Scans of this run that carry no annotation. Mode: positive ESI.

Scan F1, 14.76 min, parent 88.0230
strong (>30%): 77.0010 86.0242 82.9959

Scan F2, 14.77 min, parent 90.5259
strong (>30%): 87.0044 88.0223
medium (5-30%): 88.0041
weak (<5%): 79.0182 86.9767

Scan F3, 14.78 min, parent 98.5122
strong (>30%): 96.0093 87.0034 97.0082
medium (5-30%): 82.0178 96.8979 90.9418 77.9992 95.0133 88.0242 95.9835

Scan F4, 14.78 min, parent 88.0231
strong (>30%): 86.0223 86.0074 77.9961

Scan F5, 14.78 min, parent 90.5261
strong (>30%): 87.0045
medium (5-30%): 88.0232 88.0044 86.0188 77.9989 87.0281
weak (<5%): 79.0189

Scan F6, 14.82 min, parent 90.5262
strong (>30%): 87.0038
medium (5-30%): 77.9971 88.0227
weak (<5%): 79.0174 78.9990 88.0037

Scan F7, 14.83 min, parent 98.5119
strong (>30%): 96.0080 87.0035
medium (5-30%): 77.9962 90.9491 85.9989
weak (<5%): 97.0072

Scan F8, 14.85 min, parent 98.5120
strong (>30%): 87.0037 96.0093
medium (5-30%): 77.9968 86.0033 88.0037
weak (<5%): 95.0116 90.9481

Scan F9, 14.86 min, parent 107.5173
strong (>30%): 93.0206 86.0051
medium (5-30%): 96.0098 95.0123 88.9543 87.0199 98.0155 84.0113 87.0486 102.0235

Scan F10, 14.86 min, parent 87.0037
strong (>30%): 87.0047 76.9989

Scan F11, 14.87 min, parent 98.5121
strong (>30%): 87.0039 96.0096
medium (5-30%): 95.0146 90.9470
weak (<5%): 86.0053

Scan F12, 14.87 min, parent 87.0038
strong (>30%): 84.0150 87.0050
medium (5-30%): 74.9656 77.0032

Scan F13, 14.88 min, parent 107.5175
strong (>30%): 86.0064 93.0213 95.0108 84.0195
medium (5-30%): 98.0051 81.9988 95.0285 105.0139 86.9772

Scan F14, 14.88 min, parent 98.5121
strong (>30%): 87.0040 96.0089
medium (5-30%): 77.9967 88.0026

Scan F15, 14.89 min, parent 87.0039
strong (>30%): 75.0102 76.9997 74.9739

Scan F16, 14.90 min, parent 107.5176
strong (>30%): 95.0106 93.0211 86.0057 87.0045
medium (5-30%): 102.0286 84.0134 96.0092 77.0006 88.0184 104.0174 106.0143 97.9565 88.9511 100.9311

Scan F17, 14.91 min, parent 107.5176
strong (>30%): 93.0189 86.0060 95.0121 96.0107
medium (5-30%): 87.0034 77.0004 84.0172 77.9971 104.0183 106.0134

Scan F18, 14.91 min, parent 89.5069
strong (>30%): 87.0039
medium (5-30%): 77.9987
weak (<5%): 86.0064

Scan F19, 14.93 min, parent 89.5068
strong (>30%): 87.0041
medium (5-30%): 86.0059 77.9993

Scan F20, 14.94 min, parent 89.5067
strong (>30%): 87.0037
medium (5-30%): 86.0055
weak (<5%): 77.9975

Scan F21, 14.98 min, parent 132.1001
strong (>30%): 86.0960 90.9478 113.9627
medium (5-30%): 130.0845 117.0460 90.9053 117.9650 78.9889 108.9583 84.9921 87.0026 107.0158 100.9457 127.9916 129.9779 99.0129 108.9101 116.0220 111.0212 98.0194 97.0077 88.0000

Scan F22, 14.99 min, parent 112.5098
strong (>30%): 90.9477 87.0037 97.0092 106.0153 99.0119 88.0048 98.0081
medium (5-30%): 96.0097 100.9454 108.9602 100.0131 88.9514 107.0192 80.9942 101.9476 105.0215 110.0080 93.0241 86.0065 98.9485 93.0015 84.9415

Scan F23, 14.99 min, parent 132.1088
strong (>30%): 86.0959 90.9479
medium (5-30%): 113.9636 116.9721 97.0110 87.0973 91.9488 100.9449 110.0212 108.9574 128.0300
weak (<5%): 89.0015 126.9695 128.9317 101.0132 107.0133 114.0940 115.9647 107.9492

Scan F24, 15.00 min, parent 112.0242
strong (>30%): 87.0040 96.0102 90.9475
medium (5-30%): 99.9486 97.0092 106.0152 100.9454 88.0040 77.9977 99.0120

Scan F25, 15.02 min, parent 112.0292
strong (>30%): 87.0040 96.0094
medium (5-30%): 90.9475 99.9471 97.0096 88.0041 106.0153 99.0140 77.9984 100.9449
weak (<5%): 98.0080

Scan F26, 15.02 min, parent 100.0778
strong (>30%): 87.0040 96.0094
medium (5-30%): 90.9483 97.0110 89.0006 78.0001
weak (<5%): 98.0097

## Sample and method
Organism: Mus musculus
Instrument: maXis
Preparation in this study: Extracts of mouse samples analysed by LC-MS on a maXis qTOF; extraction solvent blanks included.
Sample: genotype: Rag1 knockout; model: MUP-uPA
Data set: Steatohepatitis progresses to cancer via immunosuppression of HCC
